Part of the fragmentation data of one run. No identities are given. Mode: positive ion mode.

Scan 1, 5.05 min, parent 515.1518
(82.9289 51)
(120.0676 46)
(177.0545 164)
(245.2236 54)
(261.7311 48)
(282.2717 45)
(304.9274 46)
(334.3973 63)
(434.3292 49)
(501.2675 56)
(515.1510 1000)

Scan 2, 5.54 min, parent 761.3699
(177.0550 74)
(301.3570 32)
(345.9459 37)
(460.4137 45)
(463.8539 36)
(474.7173 34)
(506.7711 38)
(507.3086 76)
(523.5624 35)
(525.3170 124)
(543.3312 59)
(639.3495 35)
(657.3619 95)
(685.3201 39)
(699.3672 61)
(717.3831 259)
(743.3558 221)
(761.3712 1000)

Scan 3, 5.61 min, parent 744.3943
(115.0391 14)
(201.0383 39)
(219.0489 16)
(266.2227 8)
(335.7941 7)
(413.2793 9)
(431.2908 10)
(449.3030 13)
(490.3344 9)
(508.3427 11)
(641.3634 51)
(643.3730 10)
(649.3376 9)
(685.3566 271)
(700.4023 87)
(703.4011 228)
(726.3751 20)
(744.3934 1000)

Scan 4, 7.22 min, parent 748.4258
(58.0658 246)
(83.0495 112)
(97.0286 141)
(100.0760 217)
(115.0391 214)
(149.0958 213)
(201.0390 396)
(201.1635 116)
(219.0495 252)
(379.2611 103)
(417.3143 94)
(435.3241 212)
(453.3334 138)
(494.3632 88)
(671.3794 118)
(689.3799 266)
(730.4161 143)
(748.4187 1000)

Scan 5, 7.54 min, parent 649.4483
(59.0498 36)
(131.1064 47)
(177.0880 939)
(193.1193 362)
(207.0985 507)
(223.1297 1000)
(251.1258 25)
(253.1402 603)
(269.1714 72)
(283.1507 49)
(297.1676 24)
(299.1819 99)
(369.2247 53)

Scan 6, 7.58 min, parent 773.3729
(115.0391 84)
(171.0284 42)
(183.0284 65)
(187.1479 38)
(201.0390 1000)
(201.1633 78)
(289.1789 44)
(293.2254 93)
(295.2411 83)
(305.0496 192)
(311.2362 39)
(321.2554 33)
(349.2522 39)
(433.3097 98)
(451.3198 642)
(469.3304 118)
(755.3619 44)
(773.3712 108)

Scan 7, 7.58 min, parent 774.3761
(115.0390 109)
(183.0283 76)
(184.0729 83)
(201.0390 1000)
(201.1633 69)
(202.0423 243)
(293.2263 57)
(294.2292 67)
(295.2413 59)
(296.2454 66)
(305.0498 190)
(306.0529 71)
(434.3123 86)
(451.3200 189)
(452.3232 589)
(470.3335 120)
(756.3647 67)
(774.3747 139)

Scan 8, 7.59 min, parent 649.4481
(59.0498 40)
(131.1066 54)
(177.0881 1000)
(193.1194 379)
(207.0986 584)
(223.1298 995)
(251.1248 20)
(253.1402 580)
(269.1713 80)
(283.1506 29)
(297.1672 22)
(299.1826 72)
(369.2238 67)

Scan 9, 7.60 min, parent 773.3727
(115.0391 104)
(171.0287 53)
(183.0286 68)
(201.0391 1000)
(201.1640 63)
(287.0391 31)
(289.1791 37)
(293.2263 73)
(295.2408 55)
(305.0496 223)
(311.2365 31)
(321.2572 28)
(349.2522 36)
(433.3090 106)
(451.3201 628)
(469.3312 121)
(755.3603 44)
(773.3656 137)

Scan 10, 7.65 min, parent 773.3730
(115.0390 84)
(125.0960 84)
(145.1012 37)
(183.0283 55)
(184.0733 34)
(185.1329 38)
(187.1476 47)
(201.0390 774)
(251.1792 44)
(305.0495 158)
(363.2679 37)
(415.2986 140)
(433.3094 411)
(451.3197 379)
(469.3304 98)
(729.3813 42)
(755.3599 81)
(773.3717 1000)

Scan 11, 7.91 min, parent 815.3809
(184.0730 25)
(201.0389 11)
(433.3084 5)
(493.3279 30)
(511.3390 14)
(667.3809 35)
(685.3903 8)
(709.3890 7)
(711.3699 15)
(727.4011 107)
(729.3746 8)
(753.3756 8)
(756.3651 5)
(771.3907 150)
(797.3718 14)
(815.3805 1000)

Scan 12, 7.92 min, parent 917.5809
(503.2426 269)
(521.2540 166)
(547.2330 125)
(551.2344 85)
(552.2791 249)
(565.2444 362)
(579.2607 786)
(580.2678 118)
(589.2464 67)
(595.2560 57)
(606.2455 204)
(607.2540 573)
(621.2323 133)
(639.2792 1000)
(799.5536 130)
(858.5516 91)
(885.5510 474)
(917.5715 497)

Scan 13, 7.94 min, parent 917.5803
(503.2428 259)
(517.2216 71)
(521.2545 138)
(547.2325 137)
(551.2505 93)
(552.2781 260)
(565.2438 394)
(579.2610 744)
(580.2702 120)
(606.2457 208)
(607.2544 533)
(621.2319 118)
(639.2787 1000)
(799.5490 115)
(858.5520 69)
(885.5495 488)
(899.5346 76)
(917.5724 547)

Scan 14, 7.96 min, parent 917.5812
(503.2441 286)
(517.2238 90)
(521.2549 175)
(547.2328 134)
(551.2448 83)
(552.2786 272)
(565.2441 369)
(579.2613 710)
(580.2673 82)
(606.2466 216)
(607.2546 523)
(621.2317 128)
(639.2787 1000)
(799.5496 135)
(858.5576 83)
(885.5501 541)
(899.5320 78)
(917.5740 560)

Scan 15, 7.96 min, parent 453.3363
(95.0858 73)
(107.0857 45)
(109.1014 92)
(121.1012 65)
(123.0805 54)
(123.1168 42)
(149.1322 61)
(161.1322 44)
(185.1322 51)
(187.0363 115)
(187.1477 54)
(239.1788 82)
(257.1896 97)
(381.2776 56)
(407.3311 44)
(417.3143 94)
(435.3250 395)
(453.3333 1000)

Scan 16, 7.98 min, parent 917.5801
(503.2435 262)
(517.2220 68)
(521.2549 159)
(547.2318 110)
(551.2223 71)
(552.2788 233)
(565.2441 361)
(579.2603 758)
(580.2676 95)
(606.2458 207)
(607.2538 487)
(621.2303 134)
(639.2793 1000)
(799.5501 128)
(858.5623 83)
(885.5507 467)
(899.5222 62)
(917.5729 560)

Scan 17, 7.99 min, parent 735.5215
(59.0499 46)
(131.1065 62)
(177.0880 763)
(184.0731 67)
(193.1193 721)
(207.0985 219)
(209.1505 32)
(223.1298 1000)
(239.1610 60)
(253.1402 303)
(267.1563 33)
(269.1714 183)
(309.2025 25)
(319.2269 24)
(339.2133 25)

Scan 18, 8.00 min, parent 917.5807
(503.2428 247)
(521.2540 165)
(547.2323 115)
(551.2494 64)
(552.2667 207)
(565.2445 338)
(579.2607 707)
(580.2690 91)
(589.2493 56)
(606.2454 200)
(607.2544 510)
(621.2316 124)
(639.2802 1000)
(799.5490 106)
(858.5549 57)
(885.5506 470)
(899.5296 61)
(917.5730 541)

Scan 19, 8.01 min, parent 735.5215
(59.0499 42)
(131.1064 53)
(177.0880 744)
(184.0732 33)
(193.1193 670)
(207.0985 201)
(209.1502 29)
(223.1297 1000)
(239.1612 64)
(251.1241 22)
(253.1402 260)
(267.1552 32)
(269.1713 172)
(309.2033 26)
(339.2126 24)

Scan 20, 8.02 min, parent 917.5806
(503.2431 271)
(517.2246 60)
(520.2479 63)
(521.2532 142)
(547.2341 101)
(551.2612 74)
(552.2783 216)
(565.2440 359)
(579.2608 757)
(580.2715 88)
(606.2459 213)
(607.2535 516)
(621.2325 117)
(639.2798 1000)
(799.5501 121)
(858.5662 66)
(885.5505 485)
(917.5733 548)

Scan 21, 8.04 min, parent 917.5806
(503.2434 268)
(517.2211 66)
(521.2539 151)
(547.2324 108)
(551.2551 84)
(552.2786 245)
(565.2448 380)
(579.2611 728)
(580.2679 116)
(606.2449 224)
(607.2545 513)
(621.2311 118)
(639.2807 1000)
(799.5522 103)
(858.5625 84)
(885.5507 509)
(899.5280 58)
(917.5726 530)

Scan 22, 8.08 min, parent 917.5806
(503.2437 232)
(517.2204 56)
(521.2542 180)
(547.2333 114)
(551.2552 69)
(552.2780 256)
(565.2437 405)
(579.2607 731)
(580.2692 118)
(595.2530 55)
(606.2462 199)
(607.2535 535)
(621.2335 86)
(639.2804 1000)
(799.5425 90)
(858.5619 73)
(885.5498 502)
(917.5722 553)

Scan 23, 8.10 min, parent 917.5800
(503.2432 270)
(517.2230 60)
(520.2462 72)
(521.2547 168)
(547.2329 102)
(551.2601 64)
(552.2781 246)
(565.2439 385)
(579.2610 768)
(580.2684 105)
(606.2466 234)
(607.2543 551)
(621.2336 98)
(639.2807 1000)
(799.5474 102)
(858.5647 70)
(885.5508 543)
(917.5723 537)

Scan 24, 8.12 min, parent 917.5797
(503.2429 261)
(517.2229 66)
(520.2434 51)
(521.2541 159)
(547.2336 111)
(551.2693 76)
(552.2772 242)
(565.2434 363)
(579.2605 723)
(580.2696 89)
(595.2532 51)
(606.2459 205)
(607.2540 499)
(621.2319 112)
(639.2802 1000)
(799.5471 109)
(885.5498 482)
(917.5734 477)

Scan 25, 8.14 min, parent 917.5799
(503.2428 259)
(517.2176 61)
(521.2554 150)
(547.2329 106)
(551.2566 76)
(552.2780 264)
(565.2433 385)
(579.2604 731)
(580.2672 100)
(606.2456 213)
(607.2540 555)
(621.2323 112)
(639.2806 1000)
(799.5497 124)
(858.5670 66)
(885.5501 477)
(899.5261 49)
(917.5728 502)

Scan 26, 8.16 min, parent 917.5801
(503.2432 284)
(517.2213 57)
(521.2542 162)
(547.2313 101)
(551.2573 71)
(552.2793 254)
(565.2433 378)
(579.2602 786)
(580.2668 98)
(606.2463 216)
(607.2542 516)
(621.2316 111)
(639.2803 1000)
(799.5510 108)
(858.5571 77)
(885.5497 480)
(899.5266 63)
(917.5717 500)

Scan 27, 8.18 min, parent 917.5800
(480.2503 54)
(503.2442 264)
(520.2433 51)
(521.2543 125)
(547.2334 102)
(551.2693 94)
(552.2772 224)
(565.2437 375)
(579.2607 682)
(580.2692 87)
(606.2466 186)
(607.2545 472)
(621.2320 97)
(639.2808 1000)
(799.5526 101)
(858.5660 62)
(885.5503 503)
(917.5718 501)

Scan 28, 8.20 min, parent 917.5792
(503.2432 246)
(520.2426 53)
(521.2542 150)
(547.2324 115)
(551.2710 85)
(552.2770 282)
(565.2431 394)
(579.2601 696)
(580.2664 83)
(589.2348 49)
(606.2465 236)
(607.2546 482)
(621.2340 87)
(639.2809 1000)
(799.5469 115)
(858.5637 83)
(885.5500 506)
(917.5690 465)

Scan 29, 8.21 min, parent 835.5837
(135.0800 47)
(187.0362 502)
(188.0435 57)
(283.2024 105)
(313.2716 54)
(351.2670 121)
(379.1860 50)
(447.2488 217)
(503.3828 122)
(515.3108 198)
(639.5087 117)
(653.5261 490)
(655.5371 86)
(667.4323 203)
(671.5353 1000)
(803.5544 51)
(817.5663 102)
(835.5808 807)

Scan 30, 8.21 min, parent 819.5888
(146.9816 55)
(187.0364 106)
(321.1431 140)
(357.2034 73)
(421.2318 1000)
(639.5481 47)
(655.5409 526)
(801.5757 76)
(819.5874 550)

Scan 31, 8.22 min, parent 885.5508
(547.2328 784)
(579.2590 102)
(606.2457 231)
(607.2537 1000)
(857.5553 119)
(885.5475 611)

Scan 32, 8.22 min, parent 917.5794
(503.2426 268)
(520.2470 55)
(521.2547 123)
(547.2324 124)
(551.2722 81)
(552.2776 246)
(565.2435 392)
(579.2601 702)
(580.2677 87)
(589.2422 58)
(606.2454 175)
(607.2542 548)
(621.2276 85)
(639.2806 1000)
(799.5461 118)
(858.5568 67)
(885.5493 478)
(917.5673 503)

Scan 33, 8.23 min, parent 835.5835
(187.0363 514)
(256.1057 55)
(283.2028 81)
(351.2660 117)
(435.3214 55)
(447.2503 202)
(503.3850 161)
(515.3113 190)
(599.3657 54)
(639.5100 121)
(653.5256 554)
(655.5447 93)
(667.4326 162)
(671.5355 1000)
(735.4930 52)
(803.5513 83)
(817.5721 128)
(835.5823 816)

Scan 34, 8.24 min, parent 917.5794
(503.2430 267)
(520.2466 60)
(521.2555 146)
(547.2349 144)
(551.2556 71)
(552.2772 262)
(565.2438 380)
(579.2603 723)
(580.2676 122)
(606.2463 220)
(607.2540 531)
(621.2326 91)
(638.2766 56)
(639.2808 1000)
(799.5511 126)
(858.5613 77)
(885.5510 480)
(917.5719 526)

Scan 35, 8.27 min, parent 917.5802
(503.2430 289)
(517.2213 70)
(520.2488 60)
(521.2529 151)
(547.2336 120)
(551.2361 73)
(552.2792 235)
(565.2432 388)
(579.2606 746)
(580.2656 101)
(606.2465 191)
(607.2542 560)
(621.2316 117)
(639.2803 1000)
(799.5470 117)
(858.5614 71)
(885.5501 479)
(917.5730 509)

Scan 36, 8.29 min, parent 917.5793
(480.2508 62)
(503.2432 263)
(520.2458 65)
(521.2545 154)
(547.2330 122)
(551.2589 87)
(552.2766 263)
(565.2439 405)
(579.2602 761)
(580.2675 118)
(606.2465 182)
(607.2543 499)
(621.2338 101)
(639.2809 1000)
(799.5516 131)
(858.5634 87)
(885.5510 488)
(917.5731 541)

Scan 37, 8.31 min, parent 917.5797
(503.2429 283)
(520.2467 57)
(521.2560 125)
(547.2332 125)
(551.2593 91)
(552.2762 247)
(565.2432 353)
(579.2598 686)
(580.2687 95)
(589.2418 50)
(606.2460 189)
(607.2535 500)
(621.2327 82)
(639.2807 1000)
(799.5471 112)
(858.5609 86)
(885.5504 483)
(917.5735 468)

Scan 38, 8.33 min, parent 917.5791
(503.2432 233)
(520.2463 56)
(521.2543 139)
(547.2348 121)
(551.2695 79)
(552.2756 271)
(565.2435 410)
(579.2605 719)
(580.2667 116)
(589.2357 50)
(606.2462 221)
(607.2548 513)
(621.2305 69)
(639.2811 1000)
(799.5534 107)
(858.5574 68)
(885.5497 471)
(917.5724 520)

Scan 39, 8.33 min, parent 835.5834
(187.0361 461)
(188.0435 53)
(201.0388 119)
(283.2023 56)
(351.2648 124)
(435.3217 52)
(447.2494 138)
(503.3834 72)
(515.3120 155)
(571.4485 86)
(639.5123 107)
(653.5262 447)
(667.4336 68)
(671.5356 1000)
(735.4929 56)
(803.5552 60)
(817.5605 94)
(835.5819 555)

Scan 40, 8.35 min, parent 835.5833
(187.0363 504)
(201.0384 81)
(256.1058 67)
(351.2648 106)
(379.1864 78)
(435.3212 52)
(447.2497 111)
(503.3850 109)
(515.3134 133)
(571.4485 81)
(639.5094 93)
(653.5256 471)
(655.5402 55)
(667.4298 90)
(671.5361 1000)
(803.5534 67)
(817.5642 76)
(835.5804 718)

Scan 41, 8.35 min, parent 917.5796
(503.2430 273)
(520.2437 53)
(521.2542 179)
(547.2336 121)
(551.2524 76)
(552.2771 246)
(565.2441 444)
(579.2599 757)
(580.2701 126)
(589.2377 54)
(606.2461 234)
(607.2542 539)
(621.2314 79)
(639.2802 1000)
(799.5506 107)
(858.5504 62)
(885.5494 501)
(917.5680 597)

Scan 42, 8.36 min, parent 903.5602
(177.0880 118)
(191.1062 113)
(207.0987 122)
(253.1395 117)
(503.2436 182)
(521.2552 99)
(537.2490 393)
(538.2565 428)
(547.2327 172)
(565.2440 508)
(581.2747 240)
(593.2390 67)
(606.2444 139)
(607.2531 445)
(624.2547 136)
(625.2644 1000)
(885.5500 219)
(903.5574 506)

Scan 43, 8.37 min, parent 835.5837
(187.0363 459)
(256.1068 81)
(351.2653 90)
(379.1844 71)
(435.3221 41)
(447.2522 114)
(503.3854 91)
(515.3157 121)
(571.4443 68)
(639.5112 91)
(653.5259 452)
(655.5380 70)
(667.4337 99)
(671.5360 1000)
(735.4908 69)
(803.5566 47)
(817.5681 63)
(835.5811 628)

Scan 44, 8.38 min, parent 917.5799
(503.2440 251)
(520.2424 62)
(521.2542 142)
(547.2339 133)
(551.2565 102)
(552.2772 257)
(565.2438 352)
(579.2607 733)
(580.2675 124)
(589.2386 61)
(606.2452 219)
(607.2542 550)
(621.2306 93)
(639.2811 1000)
(799.5458 109)
(858.5570 82)
(885.5505 531)
(917.5715 590)

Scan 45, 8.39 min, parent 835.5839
(187.0364 504)
(256.1053 63)
(351.2657 78)
(379.1853 60)
(447.2498 95)
(503.3835 99)
(515.3132 171)
(571.4472 97)
(599.3706 68)
(639.5132 90)
(653.5255 500)
(655.5411 69)
(667.4295 63)
(671.5358 1000)
(735.4940 69)
(803.5547 74)
(817.5702 123)
(835.5837 764)

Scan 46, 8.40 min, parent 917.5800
(480.2477 64)
(503.2430 249)
(520.2424 66)
(521.2531 153)
(547.2314 118)
(551.2540 67)
(552.2642 232)
(565.2441 374)
(579.2609 735)
(580.2657 106)
(606.2454 209)
(607.2535 539)
(621.2360 82)
(639.2808 1000)
(799.5501 117)
(858.5630 88)
(885.5480 456)
(917.5706 521)

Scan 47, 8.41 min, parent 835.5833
(187.0363 470)
(201.0390 58)
(256.1060 64)
(283.2026 53)
(311.1250 51)
(351.2654 64)
(379.1879 89)
(447.2469 106)
(515.3137 136)
(571.4475 75)
(639.5090 91)
(653.5262 410)
(655.5444 68)
(667.4338 84)
(671.5359 1000)
(735.4976 68)
(817.5737 75)
(835.5808 657)

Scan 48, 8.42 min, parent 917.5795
(503.2453 224)
(517.2258 56)
(521.2534 160)
(547.2346 103)
(551.2616 74)
(552.2769 257)
(565.2444 399)
(579.2612 704)
(580.2664 120)
(589.2394 65)
(606.2462 166)
(607.2542 528)
(621.2352 91)
(638.2667 57)
(639.2813 1000)
(799.5445 83)
(885.5513 447)
(917.5685 446)

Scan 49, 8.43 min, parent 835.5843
(187.0362 479)
(201.0394 68)
(256.1062 62)
(313.2734 54)
(351.2652 83)
(379.1869 94)
(447.2491 89)
(503.3873 61)
(515.3132 85)
(571.4502 120)
(639.5129 139)
(653.5261 442)
(655.5431 56)
(667.4317 76)
(671.5360 1000)
(735.4935 75)
(817.5720 78)
(835.5831 741)

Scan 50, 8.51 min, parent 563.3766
(82.9405 35)
(89.0600 32)
(177.0881 987)
(193.1196 111)
(207.0985 1000)
(223.1296 579)
(253.1399 690)
(283.1506 244)
(299.1815 57)
(329.1914 238)
(369.2215 45)

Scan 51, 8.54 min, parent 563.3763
(82.8719 34)
(82.9232 34)
(177.0881 921)
(193.1196 102)
(207.0984 1000)
(223.1299 404)
(253.1401 713)
(283.1503 204)
(299.1827 61)
(329.1920 213)
(369.2221 60)

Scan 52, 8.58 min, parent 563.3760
(82.9340 45)
(92.9687 42)
(177.0879 871)
(193.1187 88)
(207.0986 1000)
(223.1296 422)
(224.9639 40)
(253.1400 601)
(255.2511 47)
(283.1501 225)
(329.1924 141)
(369.2217 71)
(528.7756 47)
(545.6148 48)

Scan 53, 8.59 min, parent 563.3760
(82.9415 113)
(82.9870 54)
(112.9356 54)
(177.0878 939)
(193.1189 127)
(207.0985 1000)
(223.1298 514)
(253.1400 761)
(283.1506 251)
(329.1921 264)
(369.2235 83)
(424.8592 69)
(443.9240 71)

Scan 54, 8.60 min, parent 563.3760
(79.9988 49)
(100.0998 54)
(177.0879 933)
(193.1192 65)
(207.0986 1000)
(223.1295 592)
(253.1403 815)
(267.3272 68)
(283.1513 235)
(329.1926 259)

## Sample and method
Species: Actaea racemosa
Acquired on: Orbitrap Fusion
Setting: botanical garden, adult live plants
Material: flower
Project: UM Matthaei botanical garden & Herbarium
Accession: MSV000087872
